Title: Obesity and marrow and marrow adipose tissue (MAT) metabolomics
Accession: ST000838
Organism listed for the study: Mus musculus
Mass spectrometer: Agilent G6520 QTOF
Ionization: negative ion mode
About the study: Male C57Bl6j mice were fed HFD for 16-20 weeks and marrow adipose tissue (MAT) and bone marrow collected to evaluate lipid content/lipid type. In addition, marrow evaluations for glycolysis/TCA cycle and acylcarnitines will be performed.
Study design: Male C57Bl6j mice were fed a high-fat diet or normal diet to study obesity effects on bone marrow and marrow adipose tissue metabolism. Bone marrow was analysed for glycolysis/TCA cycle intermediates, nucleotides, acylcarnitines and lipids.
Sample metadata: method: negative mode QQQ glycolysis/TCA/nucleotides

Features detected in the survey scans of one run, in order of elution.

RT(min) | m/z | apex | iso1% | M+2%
3.34 | 471.245 | 1.0e3 | - | -
3.34 | 289.913 | 9.8e2 | - | -
3.34 | 553.257 | 9.5e2 | - | -
3.34 | 727.363 | 9.4e2 | 42 | 63
3.34 | 518.270 | 8.6e2 | - | -
3.34 | 317.101 | 7.9e2 | - | -
3.34 | 329.925 | 7.8e2 | - | -
3.34 | 610.309 | 7.7e2 | - | -
3.35 | 534.271 | 1.1e3 | - | -
3.35 | 595.286 | 1.0e3 | - | -
3.37 | 495.208 | 1.1e3 | - | -
3.37 | 417.196 | 1.0e3 | - | -
3.37 | 543.278 | 9.8e2 | 57 | -
3.37 | 485.248 | 8.1e2 | - | -
3.39 | 507.244 | 1.4e3 | - | -
3.39 | 443.224 | 1.3e3 | - | -
3.39 | 457.226 | 7.8e2 | - | -
3.40 | 663.342 | 1.4e3 | - | -
3.40 | 471.234 | 1.1e3 | - | -
3.40 | 565.274 | 9.6e2 | - | -
3.40 | 661.348 | 9.0e2 | - | -
3.40 | 536.272 | 8.0e2 | - | -
3.40 | 682.345 | 8.0e2 | - | -
3.40 | 297.028 | 7.6e2 | - | -
3.42 | 489.262 | 1.8e3 | - | -
3.42 | 531.278 | 1.6e3 | - | -
3.42 | 695.350 | 9.6e2 | - | -
3.44 | 547.279 | 1.7e3 | - | -
3.44 | 177.044 | 1.3e3 | - | -
3.44 | 563.284 | 1.3e3 | - | -
3.44 | 677.343 | 9.3e2 | - | -
3.44 | 194.908 | 8.9e2 | - | -
3.44 | 460.231 | 8.7e2 | - | -
3.44 | 647.329 | 8.0e2 | - | -
3.45 | 339.037 | 1.8e3 | - | -
3.45 | 529.275 | 1.3e3 | - | -
3.45 | 429.211 | 1.1e3 | - | -
3.45 | 693.357 | 8.7e2 | - | -
3.45 | 669.327 | 8.2e2 | - | -
3.47 | 537.266 | 1.3e3 | - | -
3.47 | 276.933 | 9.1e2 | - | -
3.47 | 555.251 | 8.5e2 | - | -
3.47 | 661.359 | 8.1e2 | - | -
3.47 | 520.259 | 8.1e2 | - | -
3.49 | 609.302 | 1.7e3 | - | -
3.49 | 199.806 | 1.4e3 | - | -
3.49 | 446.231 | 8.4e2 | - | -
3.49 | 592.314 | 8.3e2 | - | -
3.50 | 489.257 | 1.6e3 | - | -
3.50 | 579.290 | 1.4e3 | - | -
3.50 | 681.344 | 1.3e3 | - | -
3.50 | 755.381 | 1.0e3 | - | -
3.50 | 439.183 | 1.0e3 | - | -
3.50 | 372.140 | 8.0e2 | - | -
3.52 | 491.245 | 1.8e3 | - | -
3.52 | 462.252 | 1.2e3 | - | -
3.52 | 637.327 | 1.0e3 | - | -
3.52 | 683.340 | 1.0e3 | - | -
3.52 | 527.258 | 9.3e2 | - | -
3.52 | 617.322 | 8.1e2 | - | -
3.52 | 474.242 | 8.0e2 | - | -
3.53 | 505.256 | 1.7e3 | - | -
3.53 | 299.200 | 1.6e3 | - | -
3.53 | 329.163 | 1.1e3 | - | -
3.53 | 165.025 | 1.1e3 | - | -
3.53 | 388.137 | 9.9e2 | - | -
3.53 | 483.212 | 9.1e2 | - | -
3.53 | 611.307 | 8.5e2 | - | -
3.53 | 610.320 | 8.1e2 | - | -
3.53 | 290.906 | 7.9e2 | - | -
3.53 | 460.239 | 7.9e2 | - | -
3.53 | 523.252 | 7.7e2 | - | -
3.55 | 552.278 | 1.1e3 | - | -
3.55 | 699.347 | 1.1e3 | - | -
3.55 | 502.259 | 1.0e3 | - | -
3.55 | 366.890 | 1.0e3 | - | -
3.55 | 653.328 | 7.8e2 | - | -
3.57 | 489.264 | 1.7e3 | - | -
3.57 | 311.171 | 1.6e3 | - | -
3.57 | 211.066 | 1.3e3 | - | -
3.57 | 301.215 | 1.2e3 | - | -
3.57 | 543.272 | 1.0e3 | - | -
3.57 | 396.867 | 9.1e2 | - | -
3.57 | 253.021 | 8.7e2 | - | -
3.58 | 423.186 | 1.8e3 | - | -
3.58 | 479.234 | 1.6e3 | - | -
3.58 | 549.278 | 1.6e3 | - | -
3.58 | 579.296 | 1.1e3 | - | -
3.58 | 325.183 | 1.0e3 | - | -
3.58 | 303.235 | 9.8e2 | - | -
3.58 | 313.911 | 9.2e2 | - | -
3.58 | 485.237 | 8.5e2 | - | -
3.60 | 581.283 | 1.5e3 | 45 | -
3.60 | 497.224 | 1.2e3 | - | -
3.60 | 486.254 | 1.1e3 | - | -
3.60 | 439.175 | 9.4e2 | - | -
3.60 | 499.241 | 9.3e2 | - | -
3.60 | 465.219 | 8.1e2 | - | -
3.60 | 641.312 | 8.0e2 | - | -
3.60 | 627.305 | 7.6e2 | - | -
3.62 | 459.229 | 1.7e3 | - | -
3.62 | 565.282 | 1.5e3 | - | -
3.62 | 330.974 | 1.4e3 | - | -
3.62 | 515.273 | 1.3e3 | - | -
3.62 | 561.294 | 1.1e3 | - | -
3.62 | 553.271 | 9.5e2 | - | -
3.62 | 128.034 | 9.4e2 | - | -
3.62 | 444.242 | 9.3e2 | - | -
3.62 | 446.238 | 7.9e2 | - | -
3.63 | 333.155 | 1.5e3 | - | -
3.63 | 501.261 | 1.4e3 | - | -
3.63 | 449.221 | 1.1e3 | - | -
3.63 | 472.245 | 9.1e2 | - | -
3.63 | 448.234 | 8.4e2 | - | -
3.63 | 280.989 | 7.9e2 | - | -
3.63 | 304.069 | 7.6e2 | - | -
3.65 | 593.305 | 1.3e3 | - | -
3.65 | 577.296 | 1.1e3 | - | -
3.65 | 385.188 | 1.1e3 | - | -
3.65 | 361.165 | 1.1e3 | - | -
3.65 | 536.279 | 9.7e2 | - | -
3.65 | 341.036 | 9.6e2 | - | -
3.65 | 303.232 | 9.5e2 | - | -
3.65 | 460.232 | 8.8e2 | - | -
3.67 | 331.154 | 1.8e3 | - | -
3.67 | 59.015 | 1.6e3 | - | -
3.67 | 211.934 | 1.1e3 | - | -
3.67 | 697.346 | 1.0e3 | - | -
3.67 | 212.930 | 9.8e2 | - | -
3.67 | 641.305 | 9.4e2 | - | -
3.68 | 595.299 | 1.2e3 | 46 | -
3.68 | 250.045 | 1.0e3 | - | -
3.68 | 569.264 | 9.9e2 | - | -
3.68 | 639.318 | 8.0e2 | - | -
3.70 | 483.205 | 1.2e3 | - | -
3.70 | 111.004 | 8.6e2 | - | -
3.70 | 457.218 | 8.2e2 | - | -
3.70 | 346.164 | 7.8e2 | - | -
3.72 | 185.155 | 1.3e3 | - | -
3.72 | 446.242 | 8.8e2 | - | -
3.72 | 357.183 | 8.7e2 | - | -
3.73 | 567.271 | 1.8e3 | 38 | -
3.73 | 475.239 | 1.7e3 | - | -
3.73 | 363.172 | 1.5e3 | - | -
3.73 | 415.192 | 1.4e3 | - | -
3.73 | 381.138 | 1.4e3 | - | -
3.73 | 437.197 | 1.1e3 | - | -
3.73 | 563.285 | 1.0e3 | - | -
3.73 | 262.067 | 8.3e2 | - | -
3.73 | 237.084 | 8.1e2 | - | -
3.75 | 193.077 | 1.9e3 | - | -
3.75 | 491.249 | 1.7e3 | - | -
3.75 | 431.211 | 1.5e3 | - | -
3.75 | 361.159 | 1.0e3 | - | -
3.75 | 561.289 | 9.8e2 | - | -
3.77 | 299.199 | 1.8e3 | - | -
3.77 | 292.894 | 1.5e3 | - | -
3.77 | 473.242 | 1.3e3 | - | -
3.77 | 329.098 | 1.3e3 | - | -
3.77 | 391.187 | 1.1e3 | - | -
3.77 | 259.923 | 1.0e3 | - | -
3.80 | 505.263 | 1.5e3 | 31 | -
3.80 | 317.142 | 9.1e2 | - | -
3.80 | 448.237 | 8.7e2 | - | -
3.80 | 253.022 | 8.6e2 | - | -
3.82 | 359.168 | 1.8e3 | - | -
3.82 | 445.231 | 1.6e3 | - | -
3.82 | 501.256 | 1.2e3 | - | -
3.82 | 380.979 | 1.1e3 | - | -
3.82 | 288.073 | 8.1e2 | - | -
3.82 | 385.192 | 7.9e2 | - | -
3.83 | 489.258 | 1.9e3 | - | -
3.83 | 533.277 | 1.4e3 | - | -
3.83 | 495.237 | 1.4e3 | - | -
3.83 | 273.134 | 9.0e2 | - | -
3.83 | 575.286 | 8.7e2 | - | -
3.83 | 225.081 | 7.8e2 | - | -
3.85 | 565.288 | 1.1e3 | - | -
3.85 | 455.184 | 9.3e2 | - | -
3.85 | 304.065 | 8.7e2 | - | -
3.87 | 331.146 | 1.7e3 | - | -
3.87 | 431.205 | 1.4e3 | - | -
3.87 | 446.235 | 9.5e2 | - | -
3.87 | 509.240 | 8.7e2 | - | -
3.87 | 511.250 | 8.0e2 | - | -
3.88 | 437.203 | 1.5e3 | - | -
3.88 | 465.226 | 7.6e2 | - | -
3.90 | 401.205 | 1.4e3 | - | -
3.90 | 313.173 | 1.4e3 | - | -
3.90 | 287.120 | 1.3e3 | - | -
3.90 | 375.177 | 1.1e3 | - | -
3.90 | 305.126 | 1.1e3 | - | -
3.90 | 290.908 | 8.8e2 | - | -
3.92 | 227.203 | 1.4e3 | - | -
3.92 | 455.175 | 1.1e3 | - | -
3.92 | 209.067 | 1.1e3 | - | -
3.92 | 407.187 | 9.2e2 | - | -
3.92 | 511.242 | 9.1e2 | - | -
3.92 | 139.009 | 8.3e2 | - | -
3.92 | 367.122 | 7.9e2 | - | -
